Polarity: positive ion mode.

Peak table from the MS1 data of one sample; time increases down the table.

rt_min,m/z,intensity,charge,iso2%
3.93,185.982,9.1e0,-,-
3.93,100.512,6.1e0,-,-
3.93,677.113,5.8e0,-,-
3.96,177.055,1.3e1,-,-
3.96,112.957,5.1e0,-,-
3.98,337.058,3.6e1,-,-
3.98,128.954,3.2e1,-,-
3.98,102.093,2.5e1,-,-
3.98,186.963,2.0e1,-,-
3.99,291.183,2.1e1,-,-
3.99,552.298,2.0e1,-,-
4.01,139.017,5.1e0,-,-
4.02,149.960,6.3e0,-,-
4.03,660.805,1.5e1,-,-
4.03,110.021,1.3e1,-,-
4.03,403.254,8.1e0,-,-
4.03,154.967,6.1e0,-,-
4.05,432.278,2.1e1,-,-
4.05,201.011,1.3e1,-,-
4.05,665.070,1.2e1,-,-
4.05,112.018,8.1e0,-,-
4.06,568.788,7.4e0,-,-
4.06,643.176,4.1e0,-,-
4.08,182.991,1.2e1,-,-
4.08,143.958,1.0e1,-,-
4.09,613.154,1.1e1,-,-
4.10,186.956,1.4e1,-,-
4.11,840.079,1.5e1,-,-
4.11,115.967,9.1e0,-,-
4.12,465.100,1.3e1,-,-
4.15,619.071,4.2e1,-,-
4.16,1183.230,4.2e1,-,-
4.16,664.068,3.7e1,-,-
4.16,603.104,1.7e1,-,-
4.16,619.547,4.1e0,-,-
4.17,169.982,5.8e0,-,-
4.18,100.509,9.0e0,-,-
4.19,128.955,3.2e1,-,-
4.19,311.039,7.0e0,-,-
4.20,594.156,7.1e0,-,-
